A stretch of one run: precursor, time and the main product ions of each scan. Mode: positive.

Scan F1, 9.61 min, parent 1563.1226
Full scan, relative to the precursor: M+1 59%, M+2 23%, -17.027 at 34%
#peak_mz	Relative intensity
125.000	0.039
184.074	1.000
185.077	0.057
198.089	0.016
756.554	0.018
757.560	0.016
806.570	0.015
807.572	0.016

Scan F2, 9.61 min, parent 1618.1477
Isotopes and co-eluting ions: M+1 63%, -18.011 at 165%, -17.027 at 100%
#peak_mz	Relative intensity
125.000	0.050
131.008	0.012
184.074	1.000
185.077	0.143
186.078	0.083
198.089	0.079
425.265	0.024
478.330	0.038
497.263	0.057
550.331	0.051
556.338	0.020
623.504	0.131
628.512	0.020
629.512	0.482
753.504	0.116
809.580	0.010
810.585	0.011
811.581	0.016
812.579	0.297
820.587	0.011

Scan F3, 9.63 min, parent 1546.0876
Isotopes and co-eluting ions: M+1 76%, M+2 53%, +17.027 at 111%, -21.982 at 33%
#peak_mz	Relative intensity
125.000	0.030
184.074	1.000
301.685	0.010
806.569	0.050

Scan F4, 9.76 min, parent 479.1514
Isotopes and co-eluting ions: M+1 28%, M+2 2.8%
#peak_mz	Relative intensity
97.011	1.000
215.611	0.012
215.648	0.011
479.152	0.072

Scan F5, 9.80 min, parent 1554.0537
#peak_mz	Relative intensity
107.086	0.024
109.102	0.046
117.070	0.041
119.086	0.053
121.102	0.031
123.117	0.028
131.086	0.072
133.102	0.041
135.117	0.023
145.102	0.039
147.117	0.023
159.117	0.028
184.074	0.721
185.077	0.076
201.163	0.022
313.275	0.027
339.290	0.026
354.280	0.031
385.273	0.025
623.505	0.922
649.520	1.000
710.813	0.047

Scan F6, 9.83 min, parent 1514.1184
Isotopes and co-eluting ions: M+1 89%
#peak_mz	Relative intensity
125.000	0.026
184.074	1.000
198.090	0.016
706.539	0.013
732.556	0.024
782.571	0.025
808.588	0.011

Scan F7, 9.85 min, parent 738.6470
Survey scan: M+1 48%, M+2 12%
#peak_mz	Relative intensity
60.082	0.012
86.097	0.067
125.000	0.024
184.074	1.000
549.490	0.019
709.797	0.012

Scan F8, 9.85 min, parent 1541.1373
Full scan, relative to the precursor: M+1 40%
#peak_mz	Relative intensity
125.000	0.035
184.074	1.000
185.077	0.063
198.090	0.016
732.557	0.016
733.560	0.012
808.589	0.013
809.590	0.013

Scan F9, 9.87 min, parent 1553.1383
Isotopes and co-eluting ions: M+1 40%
#peak_mz	Relative intensity
125.000	0.033
184.074	1.000
185.077	0.062
198.089	0.016
732.562	0.013
733.559	0.011
820.583	0.014
821.590	0.017

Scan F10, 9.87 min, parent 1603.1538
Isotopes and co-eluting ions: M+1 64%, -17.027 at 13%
#peak_mz	Relative intensity
125.000	0.040
184.074	1.000
185.077	0.064
198.090	0.016
782.570	0.017
783.574	0.016
820.589	0.017
821.591	0.019

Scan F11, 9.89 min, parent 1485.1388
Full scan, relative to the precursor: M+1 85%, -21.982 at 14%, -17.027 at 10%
#peak_mz	Relative intensity
104.107	0.015
125.000	0.031
184.074	1.000
198.090	0.011
782.569	0.030

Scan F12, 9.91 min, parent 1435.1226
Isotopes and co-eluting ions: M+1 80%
#peak_mz	Relative intensity
104.107	0.011
125.000	0.032
184.074	1.000
732.558	0.031

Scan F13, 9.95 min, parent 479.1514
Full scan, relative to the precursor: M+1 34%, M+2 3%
#peak_mz	Relative intensity
97.011	1.000
479.152	0.072

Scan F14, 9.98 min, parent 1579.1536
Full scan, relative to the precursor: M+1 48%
#peak_mz	Relative intensity
125.000	0.038
184.074	1.000
185.077	0.057
198.090	0.019
758.568	0.023
759.576	0.019
820.586	0.020
821.592	0.020

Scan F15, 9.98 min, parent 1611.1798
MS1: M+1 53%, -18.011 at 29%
#peak_mz	Relative intensity
125.000	0.038
184.074	1.000
185.077	0.058
198.089	0.018
758.571	0.021
759.575	0.017
852.613	0.018
853.616	0.022

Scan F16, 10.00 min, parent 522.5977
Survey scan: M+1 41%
#peak_mz	Relative intensity
104.107	0.024
184.074	0.042
522.598	1.000

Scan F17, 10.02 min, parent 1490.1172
#peak_mz	Relative intensity
125.000	0.029
184.074	1.000
198.089	0.011
732.556	0.042
758.570	0.043

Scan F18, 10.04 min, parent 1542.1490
#peak_mz	Relative intensity
125.000	0.028
184.074	1.000
198.090	0.015
758.569	0.045
784.587	0.041

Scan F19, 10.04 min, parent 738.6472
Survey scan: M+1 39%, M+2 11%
#peak_mz	Relative intensity
60.081	0.015
60.926	0.010
86.097	0.052
104.107	0.010
125.000	0.024
184.074	1.000
301.689	0.012
710.504	0.010

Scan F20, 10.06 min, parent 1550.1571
#peak_mz	Relative intensity
125.000	0.039
184.074	1.000
198.089	0.018
758.573	0.022
792.592	0.042

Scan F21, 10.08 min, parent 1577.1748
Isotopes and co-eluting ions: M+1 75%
#peak_mz	Relative intensity
125.000	0.037
184.074	1.000
185.077	0.058
198.090	0.017
215.109	0.015
215.130	0.011
784.587	0.011
792.591	0.016
793.593	0.022

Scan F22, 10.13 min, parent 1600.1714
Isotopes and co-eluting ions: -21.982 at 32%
#peak_mz	Relative intensity
125.000	0.035
184.074	1.000
198.090	0.016
792.592	0.034
808.584	0.018

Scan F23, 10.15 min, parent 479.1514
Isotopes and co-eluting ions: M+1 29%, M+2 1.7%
#peak_mz	Relative intensity
97.011	1.000
301.690	0.011
479.152	0.065

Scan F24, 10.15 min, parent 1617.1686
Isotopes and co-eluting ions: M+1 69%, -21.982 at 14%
#peak_mz	Relative intensity
125.000	0.041
184.074	1.000
185.077	0.059
198.089	0.016
808.587	0.033
809.591	0.035

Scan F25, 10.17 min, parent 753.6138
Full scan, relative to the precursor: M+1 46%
#peak_mz	Relative intensity
60.081	0.011
86.097	0.055
125.000	0.020
184.074	1.000

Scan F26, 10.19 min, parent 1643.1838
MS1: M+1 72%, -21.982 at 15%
#peak_mz	Relative intensity
125.000	0.041
184.074	1.000
185.077	0.059
198.089	0.017
808.582	0.015
809.591	0.016
834.602	0.017
835.603	0.018

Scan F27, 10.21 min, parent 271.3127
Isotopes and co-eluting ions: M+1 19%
#peak_mz	Relative intensity
82.066	0.037
93.070	0.005
96.081	0.007
271.313	1.000

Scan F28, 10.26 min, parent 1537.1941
#peak_mz	Relative intensity
125.000	0.031
184.074	1.000
198.089	0.016
753.614	0.037
784.587	0.038

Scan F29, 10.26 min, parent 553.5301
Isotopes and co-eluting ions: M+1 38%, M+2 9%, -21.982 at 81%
#peak_mz	Relative intensity
215.230	0.012
215.267	0.021
215.531	0.020
215.553	0.015
553.530	1.000

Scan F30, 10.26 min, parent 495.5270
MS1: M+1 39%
#peak_mz	Relative intensity
97.011	0.014
242.248	0.018
270.306	0.012
271.313	1.000
495.527	0.074

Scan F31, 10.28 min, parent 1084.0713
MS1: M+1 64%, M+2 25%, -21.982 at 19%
#peak_mz	Relative intensity
552.524	0.025
553.530	1.000
554.533	0.024
703.399	0.015

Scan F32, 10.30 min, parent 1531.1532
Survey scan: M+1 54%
#peak_mz	Relative intensity
125.000	0.032
184.074	1.000
185.077	0.061
198.089	0.015
746.574	0.017
747.570	0.017
784.586	0.018
785.585	0.021

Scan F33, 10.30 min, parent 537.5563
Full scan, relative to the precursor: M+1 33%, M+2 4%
#peak_mz	Relative intensity
215.322	0.011
489.535	0.037
519.546	0.051
537.557	1.000

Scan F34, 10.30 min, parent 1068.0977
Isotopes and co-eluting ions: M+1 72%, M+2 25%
#peak_mz	Relative intensity
489.537	0.011
519.546	0.023
536.552	0.052
537.557	1.000
538.560	0.032

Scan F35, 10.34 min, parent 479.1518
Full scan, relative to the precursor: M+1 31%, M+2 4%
#peak_mz	Relative intensity
97.011	1.000
215.622	0.020
479.152	0.070

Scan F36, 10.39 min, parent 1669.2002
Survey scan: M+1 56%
#peak_mz	Relative intensity
125.000	0.044
184.074	1.000
185.077	0.051
198.089	0.017
834.603	0.033
835.607	0.030

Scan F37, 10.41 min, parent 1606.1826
#peak_mz	Relative intensity
125.000	0.035
184.074	1.000
198.090	0.015
215.201	0.015
772.586	0.031
834.604	0.035

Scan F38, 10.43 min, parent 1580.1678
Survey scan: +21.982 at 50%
#peak_mz	Relative intensity
125.000	0.033
184.074	1.000
185.077	0.014
198.089	0.017
746.571	0.031
834.604	0.032

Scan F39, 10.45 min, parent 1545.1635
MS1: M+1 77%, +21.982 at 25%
#peak_mz	Relative intensity
125.000	0.044
184.074	1.000
185.077	0.020
772.583	0.012
834.600	0.046

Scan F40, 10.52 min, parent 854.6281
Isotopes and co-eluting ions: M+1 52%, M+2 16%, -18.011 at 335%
#peak_mz	Relative intensity
60.081	0.012
86.097	0.060
125.000	0.024
184.074	1.000

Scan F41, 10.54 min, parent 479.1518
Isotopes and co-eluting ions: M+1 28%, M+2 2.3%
#peak_mz	Relative intensity
97.011	1.000
215.633	0.017
301.639	0.011
479.153	0.081

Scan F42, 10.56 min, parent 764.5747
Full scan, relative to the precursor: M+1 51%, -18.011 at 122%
#peak_mz	Relative intensity
60.082	0.041
60.926	0.015
60.928	0.018
67.055	0.011
71.087	0.014
85.102	0.014
86.097	0.013
100.113	0.024
102.128	1.000
184.074	0.107
185.077	0.031
186.077	0.014
270.816	0.012
346.927	0.012
450.447	0.011
701.891	0.017

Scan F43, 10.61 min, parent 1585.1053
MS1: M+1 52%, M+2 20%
#peak_mz	Relative intensity
109.101	0.038
117.070	0.040
119.086	0.041
121.101	0.022
123.117	0.021
129.070	0.020
131.086	0.046
133.101	0.023
143.086	0.023
145.101	0.034
147.117	0.016
159.117	0.025
169.100	0.016
173.132	0.016
184.074	0.182
185.077	0.025
267.269	0.026
341.307	0.059
354.279	0.029
385.274	0.024
651.536	1.000
652.539	0.860

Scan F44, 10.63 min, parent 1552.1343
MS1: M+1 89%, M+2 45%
#peak_mz	Relative intensity
125.000	0.029
184.074	1.000
760.588	0.067

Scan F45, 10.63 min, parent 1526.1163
#peak_mz	Relative intensity
125.000	0.031
184.074	1.000
185.077	0.014
577.517	0.016
734.570	0.074
766.588	0.015

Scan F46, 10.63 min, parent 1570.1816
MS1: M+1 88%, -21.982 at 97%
#peak_mz	Relative intensity
125.000	0.033
184.074	1.000
198.089	0.017
760.586	0.033
810.603	0.032

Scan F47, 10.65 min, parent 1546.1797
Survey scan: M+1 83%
#peak_mz	Relative intensity
125.000	0.032
184.074	1.000
185.078	0.011
198.089	0.015
760.587	0.035
786.603	0.037

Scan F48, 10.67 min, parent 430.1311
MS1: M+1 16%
#peak_mz	Relative intensity
97.011	1.000
430.132	0.058

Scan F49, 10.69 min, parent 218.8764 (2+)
#peak_mz	Relative intensity
53.030	0.090
60.853	0.181
60.856	0.132
76.379	0.096
159.020	0.103
159.117	0.108
171.092	0.185
198.073	0.230
214.885	0.094
215.233	0.118
215.265	1.000
215.290	0.514
216.083	0.144

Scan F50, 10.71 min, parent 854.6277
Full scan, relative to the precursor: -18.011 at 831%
#peak_mz	Relative intensity
60.082	0.011
86.097	0.074
125.000	0.028
184.074	1.000

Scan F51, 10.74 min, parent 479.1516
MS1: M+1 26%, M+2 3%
#peak_mz	Relative intensity
86.097	0.011
97.011	1.000
479.152	0.071

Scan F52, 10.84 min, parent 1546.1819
#peak_mz	Relative intensity
125.000	0.033
184.074	1.000
198.089	0.016
216.857	0.013
760.587	0.043
786.600	0.039

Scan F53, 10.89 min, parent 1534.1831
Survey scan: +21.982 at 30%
#peak_mz	Relative intensity
125.000	0.030
184.074	1.000
198.089	0.015
748.588	0.023
760.587	0.016
774.604	0.018
786.602	0.026

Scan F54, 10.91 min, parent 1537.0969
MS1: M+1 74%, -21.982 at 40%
#peak_mz	Relative intensity
109.101	0.018
119.086	0.035
123.117	0.018
125.000	0.042
133.101	0.019
146.982	0.013
184.074	1.000
185.077	0.148
186.078	0.047
203.180	0.020
301.685	0.019
330.279	0.014
341.306	0.191
342.309	0.058
603.536	0.026
604.540	0.024
627.536	0.321
628.540	0.280
651.541	0.029
652.540	0.026
761.597	0.013
775.608	0.016

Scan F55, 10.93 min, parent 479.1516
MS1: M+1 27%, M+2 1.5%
#peak_mz	Relative intensity
97.011	1.000
215.622	0.013
479.152	0.075

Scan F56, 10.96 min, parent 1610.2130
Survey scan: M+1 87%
#peak_mz	Relative intensity
125.000	0.036
184.074	1.000
198.089	0.015
774.601	0.033
836.619	0.041

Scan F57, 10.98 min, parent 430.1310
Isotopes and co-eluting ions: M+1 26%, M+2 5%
#peak_mz	Relative intensity
97.011	1.000
430.132	0.063

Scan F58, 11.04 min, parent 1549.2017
#peak_mz	Relative intensity
125.000	0.038
184.074	1.000
185.077	0.063
198.090	0.016
774.602	0.040
775.607	0.044

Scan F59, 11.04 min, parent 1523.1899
#peak_mz	Relative intensity
125.000	0.031
184.074	1.000
185.077	0.062
198.089	0.016
748.586	0.025
749.589	0.024
774.601	0.020
775.606	0.024

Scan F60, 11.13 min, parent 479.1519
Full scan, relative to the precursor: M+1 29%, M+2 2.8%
#peak_mz	Relative intensity
97.011	1.000
479.152	0.072

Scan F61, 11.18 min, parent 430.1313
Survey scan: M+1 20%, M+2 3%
#peak_mz	Relative intensity
97.011	1.000
165.091	0.016
430.132	0.061

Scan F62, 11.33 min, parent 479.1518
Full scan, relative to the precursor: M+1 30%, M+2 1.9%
#peak_mz	Relative intensity
97.011	1.000
479.152	0.070

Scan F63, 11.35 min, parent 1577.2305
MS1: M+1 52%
#peak_mz	Relative intensity
125.000	0.031
184.074	1.000
185.077	0.055
198.089	0.019
788.618	0.057
789.621	0.052

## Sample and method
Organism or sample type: Danio rerio
Instrument: Thermo Q Exactive HF-X Orbitrap
Preparation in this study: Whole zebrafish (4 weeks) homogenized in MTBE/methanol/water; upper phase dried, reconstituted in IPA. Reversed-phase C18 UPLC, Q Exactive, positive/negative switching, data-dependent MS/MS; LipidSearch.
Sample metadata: time: 4 weeks; genotype: tango2 mutant; method: reversed phase C18, positive/negative switching, lipidomics; material: muscle; chromatography: Reversed phase; ACQUITY UPLC BEH C18 (100 x 2.1mm,1.7um)
Project: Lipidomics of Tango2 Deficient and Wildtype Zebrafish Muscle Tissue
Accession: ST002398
